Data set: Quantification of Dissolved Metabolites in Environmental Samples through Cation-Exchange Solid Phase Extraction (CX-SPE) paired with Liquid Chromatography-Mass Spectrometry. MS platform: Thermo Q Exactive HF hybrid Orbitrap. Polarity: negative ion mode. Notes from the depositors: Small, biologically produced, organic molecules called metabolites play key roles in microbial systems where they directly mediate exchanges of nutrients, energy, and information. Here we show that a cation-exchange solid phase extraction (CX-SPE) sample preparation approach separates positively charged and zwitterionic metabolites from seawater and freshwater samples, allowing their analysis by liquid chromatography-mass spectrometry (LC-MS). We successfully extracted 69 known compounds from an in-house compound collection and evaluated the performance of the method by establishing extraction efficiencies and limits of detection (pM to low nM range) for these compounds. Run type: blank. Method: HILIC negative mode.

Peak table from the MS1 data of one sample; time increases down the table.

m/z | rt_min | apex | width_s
379.139 | 2.27 | 4.3e4 | 19
214.002 | 2.29 | 2.9e5 | 5
96.959 | 2.29 | 1.9e5 | 26
167.053 | 2.29 | 1.8e5 | 63
121.577 | 2.29 | 1.0e5 | 4
155.107 | 2.29 | 6.1e4 | 6
247.098 | 2.29 | 5.7e4 | 9
199.025 | 2.29 | 5.5e4 | 4
289.109 | 2.29 | 5.3e4 | 6
268.062 | 2.29 | 5.0e4 | 4
88.987 | 2.31 | 7.7e4 | 15
61.002 | 2.32 | 1.6e5 | 9
156.066 | 2.32 | 9.1e4 | 25
96.969 | 2.32 | 5.9e4 | 27
85.028 | 2.34 | 3.4e5 | 430
227.129 | 2.34 | 2.1e5 | 9
272.019 | 2.34 | 1.5e5 | 162
334.033 | 2.34 | 6.4e4 | 7
228.070 | 2.34 | 5.4e4 | 13
196.036 | 2.34 | 4.2e4 | 6
133.991 | 2.35 | 6.8e4 | 12
227.209 | 2.37 | 5.0e4 | 16
283.058 | 2.37 | 4.5e4 | 20
203.507 | 2.37 | 4.2e4 | 8
359.053 | 2.38 | 5.9e4 | 15
143.034 | 2.40 | 1.3e5 | 35
420.171 | 2.40 | 7.3e4 | 32
151.006 | 2.41 | 1.2e5 | 17
261.114 | 2.41 | 6.6e4 | 31
87.019 | 2.41 | 4.6e4 | 18
162.030 | 2.45 | 4.1e4 | 21
230.105 | 2.49 | 5.7e4 | 21
126.030 | 2.49 | 4.2e4 | 16
84.044 | 2.51 | 5.3e4 | 22
76.987 | 2.52 | 5.9e4 | 10
140.046 | 2.52 | 4.3e4 | 13
167.997 | 2.54 | 1.0e5 | 20
191.057 | 2.54 | 5.3e4 | 36
114.935 | 2.55 | 2.8e5 | 16
170.061 | 2.55 | 2.4e5 | 31
101.035 | 2.55 | 4.1e4 | 45
200.057 | 2.55 | 4.1e4 | 21
66.009 | 2.57 | 3.1e5 | 6
108.019 | 2.57 | 2.2e5 | 6
135.067 | 2.57 | 2.0e5 | 12
134.072 | 2.57 | 1.5e5 | 10
69.008 | 2.57 | 1.3e5 | 6
109.051 | 2.57 | 1.1e5 | 12
135.030 | 2.57 | 8.7e4 | 7
227.105 | 2.57 | 5.8e4 | 15
150.030 | 2.57 | 5.4e4 | 21
149.083 | 2.57 | 4.8e4 | 12
241.085 | 2.57 | 4.8e4 | 23
187.073 | 2.57 | 4.8e4 | 20
164.057 | 2.57 | 4.6e4 | 10
149.046 | 2.60 | 1.4e5 | 12
93.045 | 2.60 | 4.7e4 | 8
123.067 | 2.62 | 1.7e5 | 8
176.057 | 2.62 | 5.5e4 | 8
193.073 | 2.62 | 4.4e4 | 17
100.960 | 2.62 | 4.2e4 | 9
147.056 | 2.62 | 4.2e4 | 12
248.055 | 2.63 | 1.1e5 | 106
378.146 | 2.63 | 6.6e4 | 29
116.959 | 2.65 | 4.5e4 | 22
61.017 | 2.68 | 7.5e4 | 14
207.050 | 2.68 | 4.3e4 | 29
162.960 | 2.69 | 6.2e4 | 135
61.027 | 2.69 | 6.0e4 | 16
201.012 | 2.71 | 6.8e4 | 29
215.010 | 2.71 | 4.8e4 | 37
198.954 | 2.71 | 4.5e4 | 17
131.071 | 2.73 | 2.5e5 | 22
212.018 | 2.74 | 6.4e4 | 23
146.965 | 2.76 | 6.5e4 | 31
135.044 | 2.76 | 4.4e4 | 10
212.132 | 2.79 | 7.2e4 | 20
226.010 | 2.79 | 6.6e4 | 21
211.276 | 2.79 | 5.1e4 | 57
109.051 | 2.80 | 7.9e4 | 6
178.062 | 2.80 | 4.9e4 | 7
150.067 | 2.82 | 2.9e5 | 14
147.067 | 2.82 | 2.8e5 | 8
186.078 | 2.82 | 2.7e5 | 12
66.009 | 2.82 | 2.1e5 | 6
96.056 | 2.82 | 2.1e5 | 6
65.997 | 2.82 | 2.0e5 | 12
144.056 | 2.82 | 2.0e5 | 8
135.067 | 2.82 | 2.0e5 | 6
177.078 | 2.82 | 1.9e5 | 8
108.056 | 2.82 | 1.9e5 | 6
134.072 | 2.82 | 1.9e5 | 4
93.008 | 2.82 | 1.6e5 | 5
149.046 | 2.82 | 1.5e5 | 8
89.014 | 2.82 | 1.5e5 | 6
116.024 | 2.82 | 1.4e5 | 6
161.083 | 2.82 | 1.4e5 | 6
123.067 | 2.82 | 1.3e5 | 8
69.008 | 2.82 | 1.3e5 | 4
108.019 | 2.82 | 1.2e5 | 5
161.046 | 2.82 | 1.0e5 | 7
146.035 | 2.82 | 9.0e4 | 5
158.046 | 2.82 | 8.5e4 | 5
199.074 | 2.82 | 6.0e4 | 10
243.100 | 2.82 | 5.9e4 | 20
94.004 | 2.82 | 5.8e4 | 4
121.059 | 2.82 | 5.4e4 | 6
138.030 | 2.82 | 5.3e4 | 14
123.019 | 2.82 | 5.2e4 | 15
149.083 | 2.82 | 4.9e4 | 13
155.035 | 2.82 | 4.7e4 | 6
207.088 | 2.82 | 4.7e4 | 5
146.047 | 2.82 | 4.6e4 | 6
197.083 | 2.82 | 4.6e4 | 8
237.090 | 2.83 | 5.2e4 | 7
229.084 | 2.83 | 4.8e4 | 10
348.870 | 2.85 | 5.4e4 | 8
241.051 | 2.85 | 5.1e4 | 20
221.082 | 2.85 | 4.3e4 | 29
61.027 | 2.87 | 6.6e4 | 11
123.901 | 2.88 | 3.1e5 | 11
339.905 | 2.88 | 2.3e5 | 8
169.834 | 2.88 | 2.0e5 | 10
173.927 | 2.88 | 7.8e4 | 9
132.867 | 2.90 | 3.1e5 | 10
134.864 | 2.90 | 1.7e5 | 19
167.836 | 2.90 | 1.6e5 | 7
171.831 | 2.90 | 1.1e5 | 7
136.862 | 2.90 | 9.4e4 | 8
346.873 | 2.90 | 7.2e4 | 10
125.071 | 2.90 | 5.9e4 | 26
127.896 | 2.90 | 5.1e4 | 9
137.046 | 2.90 | 4.8e4 | 11
93.972 | 2.91 | 2.2e5 | 8
121.954 | 2.91 | 1.7e5 | 8
153.981 | 2.91 | 1.0e5 | 11
127.003 | 2.91 | 7.0e4 | 14
143.993 | 2.91 | 4.3e4 | 7
122.035 | 2.93 | 3.4e5 | 6
90.009 | 2.93 | 2.8e5 | 6
66.009 | 2.93 | 2.5e5 | 6
123.067 | 2.93 | 1.7e5 | 7
95.951 | 2.93 | 1.6e5 | 9
79.029 | 2.93 | 8.5e4 | 7
230.105 | 2.93 | 5.2e4 | 12
147.031 | 2.93 | 5.1e4 | 10
201.089 | 2.93 | 5.0e4 | 13
176.083 | 2.93 | 4.9e4 | 14
125.899 | 2.94 | 1.1e5 | 12
134.059 | 2.94 | 7.3e4 | 8
140.965 | 2.94 | 7.1e4 | 7
191.094 | 2.94 | 6.6e4 | 5
215.093 | 2.94 | 4.7e4 | 13
207.050 | 2.94 | 4.5e4 | 21
265.158 | 2.94 | 4.2e4 | 96
61.001 | 2.96 | 3.1e5 | 7
104.993 | 2.96 | 9.7e4 | 7
201.023 | 2.96 | 9.6e4 | 12
221.155 | 2.96 | 5.6e4 | 36
96.044 | 2.99 | 5.7e4 | 18
157.991 | 3.02 | 5.2e4 | 16
87.044 | 3.04 | 3.4e5 | 11
122.035 | 3.04 | 2.8e5 | 4
123.067 | 3.04 | 2.3e5 | 4
76.987 | 3.04 | 1.1e5 | 7
94.040 | 3.04 | 1.0e5 | 7
137.046 | 3.04 | 7.7e4 | 7
421.170 | 3.07 | 5.2e4 | 58
91.039 | 3.07 | 4.8e4 | 110
241.085 | 3.09 | 4.1e4 | 5
122.035 | 3.10 | 1.9e5 | 6
215.002 | 3.10 | 8.6e4 | 13
198.041 | 3.12 | 6.3e4 | 13
166.957 | 3.13 | 7.2e4 | 110
130.057 | 3.13 | 6.9e4 | 13
167.035 | 3.15 | 5.5e4 | 18
182.997 | 3.16 | 1.5e5 | 12
212.133 | 3.16 | 6.2e4 | 18
157.012 | 3.16 | 5.3e4 | 57
205.018 | 3.16 | 4.1e4 | 29
61.017 | 3.18 | 1.1e5 | 6
128.054 | 3.18 | 1.0e5 | 13
229.018 | 3.18 | 9.2e4 | 20
61.008 | 3.18 | 4.8e4 | 10
151.006 | 3.18 | 4.8e4 | 20
213.023 | 3.19 | 2.7e5 | 19
88.003 | 3.19 | 1.0e5 | 11
281.249 | 3.19 | 5.0e4 | 59
93.008 | 3.21 | 1.5e5 | 7
138.030 | 3.21 | 6.0e4 | 22
126.952 | 3.23 | 1.7e5 | 8
196.910 | 3.23 | 6.4e4 | 9
155.946 | 3.23 | 4.2e4 | 8
123.067 | 3.24 | 1.6e5 | 6
312.012 | 3.24 | 6.3e4 | 22
227.189 | 3.24 | 5.4e4 | 7
61.002 | 3.26 | 1.4e5 | 7
167.053 | 3.26 | 1.3e5 | 15
128.009 | 3.26 | 1.2e5 | 10
61.116 | 3.27 | 1.5e5 | 5
135.987 | 3.27 | 4.1e4 | 11
212.020 | 3.30 | 1.4e5 | 11
129.055 | 3.30 | 1.0e5 | 34
230.043 | 3.32 | 1.1e5 | 21
212.131 | 3.32 | 8.0e4 | 31
125.899 | 3.32 | 5.2e4 | 7
197.083 | 3.33 | 6.4e4 | 11
107.024 | 3.35 | 3.5e5 | 4
96.056 | 3.35 | 3.4e5 | 4
175.062 | 3.35 | 3.4e5 | 4
111.055 | 3.35 | 3.2e5 | 5
108.019 | 3.35 | 3.2e5 | 4
177.078 | 3.35 | 3.0e5 | 4
146.072 | 3.35 | 3.0e5 | 4
108.056 | 3.35 | 3.0e5 | 4
144.056 | 3.35 | 2.9e5 | 5
138.067 | 3.35 | 2.9e5 | 4
198.079 | 3.35 | 2.8e5 | 4
162.067 | 3.35 | 2.8e5 | 4
172.062 | 3.35 | 2.7e5 | 4
116.024 | 3.35 | 2.7e5 | 4
93.008 | 3.35 | 2.7e5 | 4
89.014 | 3.35 | 2.6e5 | 4
149.046 | 3.35 | 2.6e5 | 4
189.078 | 3.35 | 2.4e5 | 4
119.061 | 3.35 | 2.4e5 | 4
161.083 | 3.35 | 2.3e5 | 4
99.019 | 3.35 | 2.2e5 | 5
67.029 | 3.35 | 2.1e5 | 4
183.067 | 3.35 | 2.0e5 | 4
210.060 | 3.35 | 2.0e5 | 21
190.073 | 3.35 | 2.0e5 | 7
187.062 | 3.35 | 2.0e5 | 5
202.074 | 3.35 | 1.9e5 | 5
69.008 | 3.35 | 1.9e5 | 5
174.078 | 3.35 | 1.9e5 | 4
98.024 | 3.35 | 1.9e5 | 49
97.040 | 3.35 | 1.9e5 | 7
134.072 | 3.35 | 1.8e5 | 7
200.094 | 3.35 | 1.8e5 | 4
135.056 | 3.35 | 1.7e5 | 4
161.046 | 3.35 | 1.6e5 | 5
94.029 | 3.35 | 1.6e5 | 22
210.079 | 3.35 | 1.6e5 | 5
216.089 | 3.35 | 1.5e5 | 4
119.024 | 3.35 | 1.5e5 | 4
76.987 | 3.35 | 1.4e5 | 3
158.047 | 3.35 | 1.4e5 | 6
148.062 | 3.35 | 1.3e5 | 21
191.094 | 3.35 | 1.3e5 | 9
204.089 | 3.35 | 1.3e5 | 7
125.035 | 3.35 | 1.3e5 | 8
228.089 | 3.35 | 1.3e5 | 4
239.106 | 3.35 | 1.2e5 | 5
146.035 | 3.35 | 1.2e5 | 4
151.062 | 3.35 | 1.2e5 | 4
169.053 | 3.35 | 1.2e5 | 24
93.045 | 3.35 | 1.2e5 | 18
147.031 | 3.35 | 1.1e5 | 7
115.029 | 3.35 | 1.1e5 | 5
188.094 | 3.35 | 1.1e5 | 27
164.082 | 3.35 | 1.1e5 | 6
158.072 | 3.35 | 1.1e5 | 17
111.019 | 3.35 | 1.1e5 | 28
199.074 | 3.35 | 1.1e5 | 17
164.046 | 3.35 | 1.1e5 | 31
135.030 | 3.35 | 1.0e5 | 4
142.040 | 3.35 | 9.4e4 | 19
94.040 | 3.35 | 9.3e4 | 25
155.036 | 3.35 | 9.3e4 | 10
152.046 | 3.35 | 9.3e4 | 29
122.071 | 3.35 | 9.0e4 | 21
176.057 | 3.35 | 8.3e4 | 21
110.071 | 3.35 | 8.2e4 | 9
187.073 | 3.35 | 7.7e4 | 17
191.057 | 3.35 | 7.6e4 | 6
201.089 | 3.35 | 7.5e4 | 27
179.057 | 3.35 | 7.4e4 | 21
159.030 | 3.35 | 7.3e4 | 16
227.105 | 3.35 | 7.2e4 | 21
178.073 | 3.35 | 7.1e4 | 24
117.019 | 3.35 | 7.0e4 | 6
149.083 | 3.35 | 7.0e4 | 18
137.046 | 3.35 | 6.8e4 | 7
223.074 | 3.35 | 6.5e4 | 29
229.085 | 3.35 | 6.2e4 | 19
182.047 | 3.35 | 6.2e4 | 20
176.094 | 3.35 | 5.7e4 | 25
153.066 | 3.35 | 5.6e4 | 9
226.074 | 3.35 | 5.4e4 | 13
227.058 | 3.35 | 5.1e4 | 10
181.052 | 3.35 | 5.0e4 | 14
215.105 | 3.35 | 4.6e4 | 19
154.050 | 3.35 | 4.5e4 | 24
215.068 | 3.35 | 4.4e4 | 5
180.078 | 3.35 | 4.3e4 | 13
88.987 | 3.35 | 4.2e4 | 22
148.070 | 3.37 | 1.4e5 | 23
125.071 | 3.37 | 5.1e4 | 9
242.105 | 3.37 | 5.1e4 | 14
137.071 | 3.37 | 5.1e4 | 5
188.990 | 3.38 | 8.1e4 | 19
157.012 | 3.38 | 5.8e4 | 6
147.019 | 3.38 | 4.8e4 | 68
181.014 | 3.40 | 4.8e4 | 7
229.145 | 3.41 | 6.9e4 | 36
82.960 | 3.41 | 4.9e4 | 38
185.154 | 3.41 | 4.6e4 | 12
160.991 | 3.43 | 1.2e5 | 13
114.068 | 3.43 | 9.6e4 | 35
61.036 | 3.43 | 9.1e4 | 24
61.027 | 3.43 | 8.1e4 | 45
154.081 | 3.43 | 6.9e4 | 17
112.070 | 3.43 | 6.4e4 | 12
88.039 | 3.44 | 7.8e4 | 16
227.190 | 3.44 | 5.8e4 | 14
89.014 | 3.46 | 2.2e5 | 16
185.082 | 3.46 | 1.6e5 | 26
225.090 | 3.46 | 1.5e5 | 17
196.065 | 3.46 | 1.2e5 | 27
61.017 | 3.46 | 1.0e5 | 20
243.100 | 3.46 | 9.7e4 | 23
230.105 | 3.46 | 8.7e4 | 20
215.094 | 3.46 | 7.2e4 | 32
241.085 | 3.46 | 6.7e4 | 7
211.074 | 3.46 | 6.6e4 | 26
146.047 | 3.46 | 6.2e4 | 44
239.113 | 3.46 | 5.2e4 | 172
172.070 | 3.46 | 4.3e4 | 17
129.045 | 3.46 | 4.3e4 | 7
226.018 | 3.46 | 4.1e4 | 37
127.051 | 3.49 | 7.9e4 | 17
218.105 | 3.49 | 5.4e4 | 30
160.070 | 3.49 | 5.1e4 | 21
103.029 | 3.49 | 4.4e4 | 13
157.012 | 3.49 | 4.3e4 | 9
61.116 | 3.51 | 1.8e5 | 17
228.070 | 3.51 | 8.3e4 | 10
211.277 | 3.51 | 6.5e4 | 25
212.878 | 3.51 | 6.1e4 | 25
150.030 | 3.51 | 5.6e4 | 64
172.097 | 3.51 | 5.4e4 | 19
178.062 | 3.51 | 5.1e4 | 27
173.083 | 3.52 | 2.1e5 | 8
149.046 | 3.52 | 1.9e5 | 13
160.062 | 3.52 | 1.3e5 | 15
201.078 | 3.52 | 1.2e5 | 13
188.057 | 3.52 | 9.7e4 | 10
212.017 | 3.52 | 8.3e4 | 21
237.090 | 3.52 | 7.8e4 | 19
95.060 | 3.52 | 6.3e4 | 16
255.100 | 3.52 | 6.0e4 | 21
131.044 | 3.52 | 5.7e4 | 8
158.035 | 3.52 | 4.6e4 | 9
177.078 | 3.54 | 2.9e5 | 8
138.067 | 3.54 | 2.5e5 | 14
66.009 | 3.54 | 2.3e5 | 12
123.067 | 3.54 | 2.3e5 | 12
135.067 | 3.54 | 2.2e5 | 8
116.024 | 3.54 | 2.0e5 | 7
134.072 | 3.54 | 1.9e5 | 13
162.078 | 3.54 | 1.9e5 | 12
121.040 | 3.54 | 1.7e5 | 13
108.019 | 3.54 | 1.6e5 | 7
160.051 | 3.54 | 1.4e5 | 22
216.089 | 3.54 | 1.2e5 | 17
156.056 | 3.54 | 1.2e5 | 10
174.067 | 3.54 | 1.1e5 | 16
203.093 | 3.54 | 8.6e4 | 17
176.083 | 3.54 | 7.7e4 | 25
117.020 | 3.54 | 7.0e4 | 15
121.059 | 3.54 | 5.3e4 | 13
194.940 | 3.54 | 5.0e4 | 14
147.019 | 3.54 | 4.8e4 | 33
125.071 | 3.54 | 4.6e4 | 17
96.019 | 3.54 | 4.5e4 | 14
129.030 | 3.54 | 4.5e4 | 48
131.071 | 3.55 | 2.2e5 | 36
181.991 | 3.55 | 9.1e4 | 18
139.051 | 3.55 | 6.7e4 | 65
191.057 | 3.55 | 6.6e4 | 12
147.056 | 3.55 | 4.9e4 | 13
217.085 | 3.55 | 4.3e4 | 10
109.941 | 3.55 | 4.3e4 | 142
79.956 | 3.57 | 2.3e5 | 88
127.039 | 3.57 | 1.2e5 | 41
61.998 | 3.57 | 1.0e5 | 122
100.960 | 3.57 | 5.3e4 | 34
183.992 | 3.57 | 4.2e4 | 6
61.036 | 3.58 | 6.7e4 | 14
204.014 | 3.58 | 5.6e4 | 10
142.014 | 3.58 | 5.6e4 | 9
189.030 | 3.58 | 4.8e4 | 7
116.928 | 3.60 | 2.9e5 | 19
83.049 | 3.60 | 5.6e4 | 34
116.025 | 3.63 | 1.5e5 | 7
92.033 | 3.63 | 6.9e4 | 18
217.505 | 3.63 | 4.9e4 | 21
76.987 | 3.65 | 1.1e5 | 13
246.008 | 3.65 | 5.0e4 | 10
